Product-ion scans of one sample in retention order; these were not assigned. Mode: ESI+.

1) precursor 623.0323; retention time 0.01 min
mz: [125.992, 287.948, 289.944, 329.955, 331.952, 349.964, 351.958, 393.970, 413.975, 415.973, 455.985, 457.981, 475.993, 477.989, 540.006, 541.007, 558.018, 623.033]
intensity: [0.06, 0.06, 0.08, 0.05, 0.12, 0.05, 0.09, 0.27, 0.16, 0.18, 0.23, 0.05, 0.26, 0.44, 1.00, 0.13, 0.37, 0.86]

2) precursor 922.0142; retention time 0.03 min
mz: [301.078, 301.139, 302.133, 303.145, 433.925, 566.977, 643.966, 644.022, 677.974, 789.962, 790.008, 922.015]
intensity: [0.01, 0.32, 0.06, 0.01, 0.01, 0.01, 0.03, 0.02, 0.02, 0.03, 0.03, 1.00]

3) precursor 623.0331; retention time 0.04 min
mz: [269.936, 287.947, 289.944, 331.953, 351.958, 393.970, 395.964, 413.976, 415.971, 455.987, 457.987, 475.996, 477.989, 478.988, 540.007, 541.012, 558.016, 623.031]
intensity: [0.05, 0.05, 0.07, 0.10, 0.09, 0.29, 0.05, 0.14, 0.15, 0.21, 0.07, 0.25, 0.36, 0.05, 1.00, 0.11, 0.31, 0.93]

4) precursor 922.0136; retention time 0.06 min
mz: [301.140, 302.098, 302.147, 303.030, 303.142, 319.136, 342.167, 565.938, 644.018, 677.987, 789.992, 922.014]
intensity: [0.25, 0.01, 0.04, 0.01, 0.01, 0.01, 0.01, 0.01, 0.01, 0.01, 0.04, 1.00]

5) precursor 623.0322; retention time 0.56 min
mz: [289.943, 291.939, 331.950, 351.960, 353.954, 373.962, 393.970, 395.966, 413.978, 415.971, 455.987, 457.984, 475.990, 477.987, 540.005, 541.008, 558.016, 623.032]
intensity: [0.09, 0.06, 0.12, 0.09, 0.07, 0.06, 0.24, 0.06, 0.18, 0.14, 0.24, 0.07, 0.21, 0.40, 1.00, 0.14, 0.34, 0.90]

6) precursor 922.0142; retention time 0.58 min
mz: [301.088, 301.140, 302.133, 622.033, 677.992, 790.000, 922.017]
intensity: [0.04, 0.25, 0.05, 0.01, 0.02, 0.02, 1.00]

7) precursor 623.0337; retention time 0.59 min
mz: [289.942, 290.929, 291.942, 331.953, 333.951, 351.959, 353.954, 393.970, 413.976, 415.972, 455.987, 457.985, 475.994, 477.989, 540.006, 541.012, 558.017, 623.034]
intensity: [0.07, 0.05, 0.05, 0.13, 0.06, 0.09, 0.06, 0.27, 0.18, 0.16, 0.20, 0.07, 0.24, 0.46, 1.00, 0.11, 0.35, 0.92]

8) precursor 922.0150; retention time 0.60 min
mz: [301.050, 301.140, 302.152, 303.122, 342.169, 434.826, 565.940, 622.034, 644.005, 657.001, 677.867, 677.939, 789.997, 922.016]
intensity: [0.01, 0.29, 0.05, 0.01, 0.01, 0.01, 0.01, 0.01, 0.02, 0.01, 0.01, 0.01, 0.02, 1.00]

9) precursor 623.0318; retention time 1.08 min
mz: [269.939, 287.946, 289.940, 290.926, 331.953, 351.959, 353.953, 393.969, 413.975, 415.973, 455.987, 457.987, 475.992, 477.987, 540.005, 541.008, 558.016, 623.031]
intensity: [0.05, 0.07, 0.07, 0.06, 0.11, 0.10, 0.06, 0.26, 0.15, 0.16, 0.19, 0.06, 0.26, 0.39, 1.00, 0.12, 0.33, 0.92]

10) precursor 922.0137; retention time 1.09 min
mz: [301.050, 301.141, 302.075, 302.146, 342.163, 453.863, 453.941, 544.646, 565.967, 567.916, 644.002, 677.976, 729.846, 789.950, 790.005, 791.010, 922.011]
intensity: [0.01, 0.24, 0.02, 0.04, 0.01, 0.01, 0.01, 0.01, 0.01, 0.01, 0.01, 0.03, 0.01, 0.01, 0.04, 0.01, 1.00]

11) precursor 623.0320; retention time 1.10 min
mz: [289.941, 329.959, 331.952, 351.960, 353.957, 393.970, 395.967, 413.977, 415.974, 455.987, 457.981, 475.993, 477.988, 478.988, 540.006, 541.012, 558.018, 623.033]
intensity: [0.07, 0.05, 0.12, 0.09, 0.05, 0.27, 0.05, 0.17, 0.16, 0.22, 0.06, 0.24, 0.43, 0.06, 1.00, 0.12, 0.33, 0.90]

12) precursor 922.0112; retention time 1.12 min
mz: [95.014, 301.140, 302.158, 303.149, 644.020, 677.979, 789.966, 790.003, 922.016]
intensity: [0.01, 0.28, 0.03, 0.01, 0.01, 0.02, 0.01, 0.01, 1.00]

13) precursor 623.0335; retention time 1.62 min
mz: [125.993, 269.936, 287.950, 289.943, 331.953, 351.958, 353.955, 393.970, 413.976, 415.970, 455.987, 457.982, 475.993, 477.988, 540.006, 541.009, 558.016, 623.032]
intensity: [0.05, 0.06, 0.05, 0.07, 0.14, 0.10, 0.05, 0.25, 0.17, 0.13, 0.23, 0.09, 0.28, 0.41, 1.00, 0.15, 0.38, 0.88]

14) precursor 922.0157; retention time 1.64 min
mz: [301.139, 302.143, 643.992, 644.026, 922.015]
intensity: [0.32, 0.06, 0.02, 0.03, 1.00]

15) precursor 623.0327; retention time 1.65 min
mz: [125.993, 289.942, 290.927, 331.954, 351.962, 353.950, 393.969, 395.964, 413.974, 415.969, 455.985, 457.979, 475.993, 477.988, 540.004, 541.005, 558.017, 623.031]
intensity: [0.05, 0.08, 0.05, 0.15, 0.10, 0.06, 0.25, 0.06, 0.17, 0.14, 0.19, 0.06, 0.23, 0.41, 1.00, 0.12, 0.33, 0.93]

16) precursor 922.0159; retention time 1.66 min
mz: [167.936, 301.140, 302.110, 302.144, 303.141, 506.367, 643.992, 644.022, 657.930, 677.990, 789.979, 922.016]
intensity: [0.01, 0.24, 0.01, 0.05, 0.01, 0.01, 0.01, 0.01, 0.01, 0.01, 0.02, 1.00]

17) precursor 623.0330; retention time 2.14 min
mz: [289.942, 291.937, 331.953, 351.957, 353.954, 373.963, 393.968, 413.976, 415.973, 455.987, 457.980, 475.992, 477.987, 478.990, 540.006, 541.007, 558.017, 623.032]
intensity: [0.09, 0.05, 0.11, 0.08, 0.05, 0.05, 0.22, 0.17, 0.15, 0.19, 0.06, 0.27, 0.36, 0.06, 1.00, 0.11, 0.35, 0.94]

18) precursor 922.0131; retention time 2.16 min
mz: [301.140, 302.143, 303.143, 565.963, 644.015, 789.976, 790.893, 922.013]
intensity: [0.19, 0.07, 0.01, 0.01, 0.02, 0.03, 0.01, 1.00]

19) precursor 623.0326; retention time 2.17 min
mz: [289.940, 290.929, 331.952, 351.958, 353.952, 373.966, 393.969, 413.979, 415.973, 455.987, 457.980, 475.992, 477.990, 478.984, 540.007, 541.007, 558.016, 623.033]
intensity: [0.09, 0.06, 0.15, 0.08, 0.06, 0.06, 0.22, 0.19, 0.16, 0.18, 0.09, 0.24, 0.41, 0.05, 1.00, 0.15, 0.34, 0.90]

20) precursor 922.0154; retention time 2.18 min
mz: [301.041, 301.069, 301.141, 302.144, 341.950, 644.018, 677.962, 678.003, 678.934, 789.905, 789.990, 791.019, 922.017]
intensity: [0.01, 0.01, 0.21, 0.06, 0.01, 0.01, 0.01, 0.02, 0.01, 0.01, 0.02, 0.01, 1.00]

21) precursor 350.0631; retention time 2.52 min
mz: [165.122, 259.067, 323.151]
intensity: [1.00, 0.81, 0.82]

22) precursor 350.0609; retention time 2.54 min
mz: [149.020, 282.030, 309.991]
intensity: [0.80, 1.00, 0.76]

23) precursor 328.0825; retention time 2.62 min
mz: [152.061, 153.068, 169.060, 170.073, 171.079, 175.016, 181.077, 187.032, 215.022, 228.092, 229.098, 233.038, 234.042, 250.977, 251.048, 252.047, 291.058, 328.082]
intensity: [0.20, 0.55, 0.12, 0.05, 0.06, 0.08, 0.09, 0.05, 0.35, 0.14, 0.17, 1.00, 0.14, 0.05, 0.60, 0.14, 0.06, 0.91]

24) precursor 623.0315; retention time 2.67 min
mz: [269.941, 289.935, 290.925, 331.951, 351.961, 353.952, 393.970, 413.978, 415.972, 455.988, 457.985, 475.993, 477.989, 478.982, 540.005, 541.015, 558.018, 623.032]
intensity: [0.05, 0.06, 0.05, 0.14, 0.08, 0.05, 0.22, 0.14, 0.15, 0.21, 0.07, 0.23, 0.40, 0.06, 1.00, 0.11, 0.33, 0.97]

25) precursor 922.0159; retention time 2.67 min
mz: [176.037, 232.923, 285.100, 301.017, 301.070, 301.142, 302.078, 302.137, 303.053, 303.073, 453.942, 465.917, 613.015, 644.011, 677.976, 790.002, 922.015]
intensity: [0.01, 0.01, 0.01, 0.04, 0.25, 0.15, 0.06, 0.02, 0.01, 0.02, 0.01, 0.01, 0.01, 0.01, 0.01, 0.03, 1.00]

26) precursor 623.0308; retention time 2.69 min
mz: [287.947, 289.944, 331.953, 333.947, 351.961, 373.963, 393.969, 395.965, 413.974, 415.973, 455.986, 457.983, 475.991, 477.988, 540.006, 541.006, 558.018, 623.032]
intensity: [0.05, 0.08, 0.13, 0.05, 0.10, 0.06, 0.24, 0.05, 0.15, 0.18, 0.21, 0.06, 0.27, 0.40, 1.00, 0.13, 0.37, 0.96]

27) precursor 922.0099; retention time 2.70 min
mz: [259.216, 301.072, 301.140, 302.115, 302.144, 303.070, 319.141, 477.002, 565.952, 622.025, 622.065, 644.009, 677.982, 730.952, 789.953, 789.993, 808.785, 922.017]
intensity: [0.01, 0.06, 0.26, 0.03, 0.05, 0.01, 0.01, 0.01, 0.02, 0.01, 0.01, 0.02, 0.01, 0.01, 0.03, 0.04, 0.01, 1.00]

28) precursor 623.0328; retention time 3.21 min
mz: [287.945, 289.943, 331.952, 351.961, 353.954, 393.970, 395.967, 413.975, 415.970, 455.984, 457.982, 475.993, 477.988, 478.978, 540.005, 541.008, 558.015, 623.030]
intensity: [0.06, 0.09, 0.14, 0.09, 0.05, 0.26, 0.05, 0.17, 0.14, 0.23, 0.08, 0.24, 0.43, 0.06, 1.00, 0.13, 0.36, 0.89]

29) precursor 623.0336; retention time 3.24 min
mz: [269.937, 287.943, 289.944, 291.937, 331.955, 351.960, 393.971, 413.976, 415.973, 455.985, 457.981, 475.993, 477.989, 478.990, 540.006, 541.010, 558.017, 623.031]
intensity: [0.05, 0.05, 0.06, 0.05, 0.13, 0.08, 0.21, 0.16, 0.13, 0.20, 0.09, 0.24, 0.38, 0.05, 1.00, 0.12, 0.34, 0.93]

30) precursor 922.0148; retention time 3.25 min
mz: [301.075, 301.139, 302.142, 477.004, 498.470, 623.992, 641.882, 643.969, 644.026, 677.973, 789.992, 791.002, 922.016]
intensity: [0.02, 0.24, 0.08, 0.01, 0.01, 0.01, 0.01, 0.01, 0.02, 0.02, 0.03, 0.01, 1.00]

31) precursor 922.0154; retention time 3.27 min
mz: [300.898, 301.058, 301.140, 302.116, 302.143, 303.154, 565.954, 622.025, 644.018, 677.967, 789.685, 789.990, 790.040, 922.015]
intensity: [0.01, 0.01, 0.31, 0.02, 0.05, 0.02, 0.01, 0.01, 0.02, 0.03, 0.01, 0.04, 0.01, 1.00]

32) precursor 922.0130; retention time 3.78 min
mz: [228.921, 288.148, 301.081, 301.137, 302.145, 303.143, 319.148, 355.131, 455.944, 493.933, 500.334, 643.930, 677.892, 677.989, 678.963, 789.905, 789.982, 922.013]
intensity: [0.01, 0.01, 0.04, 0.33, 0.04, 0.02, 0.01, 0.01, 0.01, 0.01, 0.01, 0.01, 0.01, 0.02, 0.01, 0.01, 0.03, 1.00]

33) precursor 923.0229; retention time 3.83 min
mz: [301.029, 301.142, 302.146, 303.166, 453.942, 525.927, 565.967, 644.010, 677.949, 678.887, 789.858, 789.958, 790.007, 791.026, 921.365, 923.011]
intensity: [0.04, 1.00, 0.24, 0.05, 0.06, 0.04, 0.05, 0.05, 0.07, 0.05, 0.04, 0.08, 0.08, 0.04, 0.05, 0.65]

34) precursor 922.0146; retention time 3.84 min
mz: [241.074, 263.953, 301.142, 302.145, 303.051, 303.149, 342.173, 349.061, 540.912, 622.024, 628.016, 644.010, 677.911, 677.993, 789.974, 922.012]
intensity: [0.01, 0.01, 0.34, 0.05, 0.02, 0.02, 0.01, 0.02, 0.01, 0.01, 0.01, 0.01, 0.02, 0.02, 0.02, 1.00]

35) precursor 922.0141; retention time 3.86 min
mz: [281.898, 297.050, 301.139, 302.090, 302.139, 380.975, 411.443, 543.955, 573.832, 622.031, 644.019, 650.267, 677.965, 789.983, 922.014]
intensity: [0.01, 0.01, 0.28, 0.01, 0.08, 0.01, 0.01, 0.01, 0.01, 0.01, 0.03, 0.01, 0.02, 0.04, 1.00]

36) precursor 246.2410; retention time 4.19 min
mz: [102.928, 103.053, 106.090, 149.007, 177.023, 178.916, 187.024, 202.215, 228.233, 229.237, 230.977, 244.204, 246.237]
intensity: [0.07, 0.06, 0.10, 0.06, 0.06, 0.05, 0.08, 0.20, 0.26, 0.06, 0.07, 0.23, 1.00]

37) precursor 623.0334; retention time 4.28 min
mz: [125.992, 289.944, 291.941, 331.950, 351.958, 353.957, 393.969, 395.967, 413.978, 415.970, 455.985, 457.986, 475.995, 477.990, 540.008, 541.009, 558.016, 623.031]
intensity: [0.05, 0.07, 0.05, 0.14, 0.09, 0.06, 0.24, 0.05, 0.15, 0.17, 0.19, 0.08, 0.25, 0.44, 0.99, 0.15, 0.38, 1.00]

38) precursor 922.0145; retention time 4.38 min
mz: [301.141, 302.048, 302.138, 303.141, 349.068, 433.932, 453.951, 518.860, 565.957, 644.037, 677.981, 678.943, 789.993, 922.015]
intensity: [0.22, 0.02, 0.04, 0.01, 0.01, 0.01, 0.01, 0.01, 0.02, 0.02, 0.02, 0.02, 0.02, 1.00]

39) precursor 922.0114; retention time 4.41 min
mz: [184.073, 185.034, 241.073, 301.139, 302.131, 367.050, 644.037, 677.974, 678.986, 789.945, 789.997, 802.193, 922.014]
intensity: [0.01, 0.01, 0.02, 0.19, 0.03, 0.01, 0.01, 0.01, 0.01, 0.01, 0.04, 0.01, 1.00]

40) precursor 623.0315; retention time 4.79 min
mz: [289.943, 309.951, 331.952, 333.948, 351.959, 353.955, 373.964, 393.970, 413.975, 415.972, 455.989, 457.984, 475.993, 477.990, 540.007, 541.010, 558.017, 623.035]
intensity: [0.06, 0.05, 0.14, 0.06, 0.10, 0.06, 0.06, 0.26, 0.15, 0.13, 0.23, 0.05, 0.25, 0.33, 1.00, 0.14, 0.36, 0.95]

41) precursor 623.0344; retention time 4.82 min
mz: [269.938, 289.944, 291.941, 329.957, 331.952, 351.960, 393.971, 413.975, 415.973, 455.988, 457.983, 475.995, 477.990, 540.006, 541.012, 558.014, 559.011, 623.032]
intensity: [0.06, 0.10, 0.06, 0.06, 0.13, 0.10, 0.20, 0.16, 0.16, 0.22, 0.08, 0.24, 0.46, 1.00, 0.15, 0.33, 0.06, 0.96]

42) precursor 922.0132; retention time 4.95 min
mz: [236.959, 301.139, 302.139, 332.974, 448.849, 644.007, 789.988, 790.954, 922.014]
intensity: [0.02, 0.24, 0.08, 0.02, 0.02, 0.03, 0.05, 0.01, 1.00]

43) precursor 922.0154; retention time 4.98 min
mz: [100.949, 184.076, 301.056, 301.137, 302.085, 302.137, 349.073, 372.795, 408.799, 565.983, 577.215, 637.138, 644.035, 677.969, 749.611, 789.988, 790.040, 922.009]
intensity: [0.01, 0.02, 0.02, 0.20, 0.02, 0.04, 0.01, 0.01, 0.02, 0.01, 0.02, 0.01, 0.01, 0.01, 0.02, 0.02, 0.02, 1.00]

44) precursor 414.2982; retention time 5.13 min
mz: [107.084, 119.085, 145.102, 147.117, 149.132, 158.081, 161.131, 177.129, 187.147, 201.163, 211.147, 213.165, 215.178, 225.165, 229.158, 231.174, 321.255, 339.268]
intensity: [0.42, 0.34, 0.36, 0.31, 0.27, 0.36, 0.55, 0.34, 0.49, 0.59, 0.49, 0.39, 1.00, 0.26, 0.69, 0.32, 0.62, 0.85]

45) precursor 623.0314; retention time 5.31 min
mz: [289.941, 329.955, 331.954, 351.963, 373.967, 393.970, 413.974, 415.969, 455.991, 457.980, 475.995, 477.991, 478.990, 540.008, 541.007, 558.013, 559.022, 623.030]
intensity: [0.09, 0.06, 0.10, 0.09, 0.06, 0.24, 0.16, 0.17, 0.21, 0.06, 0.23, 0.39, 0.07, 1.00, 0.11, 0.35, 0.06, 0.97]

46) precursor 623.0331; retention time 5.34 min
mz: [269.935, 289.942, 290.924, 329.958, 331.953, 333.950, 351.960, 393.970, 413.975, 415.970, 455.988, 457.985, 475.991, 477.989, 540.007, 541.005, 558.016, 623.032]
intensity: [0.06, 0.08, 0.06, 0.06, 0.12, 0.06, 0.09, 0.20, 0.13, 0.14, 0.19, 0.07, 0.18, 0.39, 1.00, 0.12, 0.36, 0.82]

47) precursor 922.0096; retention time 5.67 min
mz: [125.001, 184.079, 301.138, 302.145, 303.111, 337.255, 559.701, 562.173, 677.982, 753.016, 789.953, 919.612, 922.007]
intensity: [0.02, 0.03, 0.26, 0.09, 0.03, 0.02, 0.02, 0.02, 0.05, 0.02, 0.03, 0.03, 1.00]

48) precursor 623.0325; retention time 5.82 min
mz: [287.945, 289.944, 331.952, 351.957, 353.949, 393.970, 395.970, 413.977, 415.973, 455.984, 457.979, 475.992, 477.984, 478.984, 540.003, 541.009, 558.018, 623.031]
intensity: [0.05, 0.08, 0.11, 0.11, 0.05, 0.29, 0.06, 0.20, 0.15, 0.23, 0.08, 0.26, 0.43, 0.08, 1.00, 0.13, 0.42, 0.94]

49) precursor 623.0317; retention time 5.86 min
mz: [287.943, 289.943, 291.936, 331.952, 351.957, 353.959, 393.967, 395.968, 413.978, 415.966, 455.985, 457.983, 475.993, 477.986, 540.005, 541.012, 558.017, 623.033]
intensity: [0.05, 0.06, 0.05, 0.14, 0.10, 0.05, 0.24, 0.05, 0.16, 0.12, 0.19, 0.05, 0.20, 0.38, 1.00, 0.13, 0.28, 0.84]

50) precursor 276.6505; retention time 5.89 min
mz: [129.052, 147.114, 149.023, 184.076, 191.081, 221.117, 233.119, 256.014, 260.201, 274.149, 274.256]
intensity: [0.06, 0.06, 1.00, 0.11, 0.10, 0.06, 0.07, 0.08, 0.05, 0.06, 0.14]

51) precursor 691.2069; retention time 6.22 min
mz: [184.067, 365.134, 366.143, 367.144]
intensity: [0.14, 1.00, 0.32, 0.06]

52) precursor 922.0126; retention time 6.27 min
mz: [104.102, 146.986, 264.275, 301.135, 302.131, 332.959, 358.103, 366.121, 643.997, 789.996, 839.469, 922.017]
intensity: [0.04, 0.06, 0.04, 0.28, 0.13, 0.06, 0.04, 0.04, 0.05, 0.08, 0.04, 1.00]

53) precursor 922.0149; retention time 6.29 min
mz: [135.008, 158.961, 184.054, 186.040, 226.951, 261.014, 301.090, 301.138, 302.003, 302.129, 305.213, 790.000, 922.014]
intensity: [0.05, 0.03, 0.04, 0.03, 0.03, 0.03, 0.06, 0.29, 0.04, 0.05, 0.03, 0.06, 1.00]

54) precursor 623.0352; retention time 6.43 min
mz: [184.073, 245.938, 289.944, 331.951, 351.966, 353.947, 393.966, 413.977, 415.976, 455.987, 457.984, 475.991, 477.990, 539.909, 540.005, 541.002, 558.016, 623.031]
intensity: [0.08, 0.06, 0.06, 0.10, 0.07, 0.06, 0.28, 0.18, 0.16, 0.21, 0.08, 0.23, 0.38, 0.06, 1.00, 0.13, 0.36, 0.81]

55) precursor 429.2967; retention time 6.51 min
mz: [172.951, 184.077, 189.005, 209.158, 226.921, 311.292, 339.214, 426.388, 427.363, 429.292]
intensity: [0.05, 0.06, 0.05, 0.05, 0.07, 0.24, 0.05, 0.08, 0.05, 1.00]

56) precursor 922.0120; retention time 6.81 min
mz: [104.076, 184.052, 184.075, 204.079, 295.954, 301.123, 301.145, 302.102, 302.144, 324.999, 626.605, 677.947, 804.566, 922.013]
intensity: [0.06, 0.05, 0.09, 0.06, 0.06, 0.26, 0.35, 0.05, 0.12, 0.06, 0.07, 0.05, 0.07, 1.00]

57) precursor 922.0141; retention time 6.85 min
mz: [184.066, 197.070, 294.239, 301.140, 641.398, 789.960, 804.546, 922.022]
intensity: [0.05, 0.04, 0.04, 0.29, 0.05, 0.09, 0.06, 1.00]

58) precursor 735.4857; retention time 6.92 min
mz: [184.073, 185.079, 186.072, 735.487]
intensity: [0.91, 0.08, 0.03, 1.00]

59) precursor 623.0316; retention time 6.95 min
mz: [255.231, 289.944, 291.935, 331.951, 351.956, 353.955, 393.969, 395.960, 413.971, 415.974, 455.993, 475.990, 477.990, 478.985, 540.008, 541.002, 558.017, 623.032]
intensity: [0.15, 0.08, 0.08, 0.13, 0.11, 0.12, 0.27, 0.06, 0.19, 0.13, 0.22, 0.20, 0.32, 0.07, 1.00, 0.12, 0.35, 0.86]

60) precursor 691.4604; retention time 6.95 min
mz: [125.001, 166.037, 184.073, 185.068, 282.282, 341.310, 691.462]
intensity: [0.03, 0.03, 0.65, 0.04, 0.05, 0.03, 1.00]

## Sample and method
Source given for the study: animalia
Mass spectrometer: maXis
Preparation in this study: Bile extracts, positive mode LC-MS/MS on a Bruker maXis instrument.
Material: bile
Method: positive mode LC-MS/MS, maXis
Title: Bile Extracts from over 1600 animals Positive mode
